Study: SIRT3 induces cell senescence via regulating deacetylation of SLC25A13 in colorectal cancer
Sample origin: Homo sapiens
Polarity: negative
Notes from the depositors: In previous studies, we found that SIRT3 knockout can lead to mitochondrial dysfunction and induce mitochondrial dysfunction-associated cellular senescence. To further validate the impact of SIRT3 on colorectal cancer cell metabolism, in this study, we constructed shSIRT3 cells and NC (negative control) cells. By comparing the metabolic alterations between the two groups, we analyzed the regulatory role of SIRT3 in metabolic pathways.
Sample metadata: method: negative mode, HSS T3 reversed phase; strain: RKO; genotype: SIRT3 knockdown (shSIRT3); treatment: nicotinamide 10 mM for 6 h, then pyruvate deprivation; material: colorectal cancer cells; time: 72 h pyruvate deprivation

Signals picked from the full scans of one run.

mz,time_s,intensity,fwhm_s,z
112.0021,513,3.8e5,46,-
115.0130,513,3.3e5,12,-
209.0653,513,2.7e5,132,-
168.0397,513,2.3e5,71,-
127.0382,513,2.2e5,46,-
94.0279,513,2.2e5,131,-
109.0025,513,2.1e5,29,-
219.0499,513,2.0e5,64,-
163.0231,513,1.9e5,73,-
200.9881,514,8.8e5,4,-
275.8528,514,7.6e5,5,-
277.8498,514,6.3e5,5,-
196.9932,514,3.4e5,5,-
438.1326,514,2.5e5,8,-
113.0589,514,2.2e5,126,-
220.0635,515,1.3e6,4,1
285.8818,515,9.7e5,5,-
343.0956,515,5.4e5,3,-
358.1970,515,3.7e5,9,-
201.0754,515,2.6e5,26,-
248.0586,515,2.4e5,6,-
138.0542,515,2.0e5,7,-
283.0824,515,1.9e5,5,-
188.0912,516,1.5e6,4,-
176.0370,516,1.5e6,4,-
152.0447,516,4.5e5,96,-
233.1017,516,4.4e5,5,-
330.1658,516,4.2e5,5,-
259.1288,516,4.0e5,4,-
157.0492,516,3.3e5,130,-
170.0805,516,2.3e5,14,-
154.0603,516,2.0e5,72,-
98.0592,516,1.9e5,7,-
333.0901,517,1.3e6,5,1
300.9023,517,7.6e5,5,-
302.8992,517,4.9e5,4,-
428.1116,517,3.7e5,4,-
449.2026,517,3.3e5,5,-
159.8768,517,1.9e5,58,-
215.8670,518,5.4e5,47,-
464.1689,518,2.3e5,3,-
215.1023,518,2.1e5,6,-
209.9885,518,1.9e5,8,-
290.0329,519,1.2e6,6,1
270.0608,519,3.9e5,4,-
321.0900,519,3.6e5,5,-
391.1246,519,3.3e5,4,-
188.0371,519,3.0e5,4,-
227.8930,519,2.4e5,61,-
243.0319,519,2.1e5,7,-
159.0645,520,2.0e6,5,-
244.0636,520,2.0e6,4,1
515.1796,520,7.0e5,7,1
225.0062,520,5.6e5,5,-
127.0494,520,4.2e5,88,-
248.9206,520,2.7e5,117,-
123.9445,520,2.6e5,53,-
260.0585,520,2.5e5,5,-
273.0905,520,2.0e5,4,-
274.1108,521,1.4e6,5,1
759.1765,521,1.2e6,5,1
500.1691,521,8.4e5,5,1
482.1947,521,2.9e5,4,-
229.1181,521,1.9e5,6,-
107.0232,522,1.0e6,109,-
462.1899,522,8.3e5,8,1
221.9014,522,5.5e5,101,-
487.3038,522,5.3e5,4,-
545.1903,522,3.7e5,12,1
338.8575,522,3.3e5,67,-
309.8550,522,2.6e5,59,-
203.0910,522,2.5e5,7,-
223.8985,522,2.2e5,101,-
216.0865,522,2.1e5,10,-
241.1181,523,1.2e6,5,-
916.4239,523,5.0e5,6,1
205.8381,523,4.1e5,31,-
197.9008,523,3.7e5,54,-
217.8641,523,3.2e5,46,-
102.9468,523,2.9e5,99,-
104.9261,523,2.8e5,70,-
274.8577,523,2.4e5,59,-
190.0493,524,1.1e6,5,-
189.0388,524,6.4e5,5,-
335.1600,524,5.8e5,5,-
208.0600,524,5.1e5,5,-
252.9150,524,4.0e5,53,-
347.0903,524,3.8e5,8,-
224.9199,524,2.7e5,53,-
293.1132,524,2.6e5,4,-
209.9174,524,2.0e5,85,-
468.1427,524,2.0e5,4,-
229.0274,524,1.9e5,4,-
171.0104,525,5.1e5,9,-
669.2898,525,2.2e5,4,-
461.2059,526,2.2e5,4,-
152.0335,526,2.0e5,47,-
131.0695,527,4.5e5,6,-
260.0765,527,4.1e5,5,-
315.1910,527,3.9e5,10,-
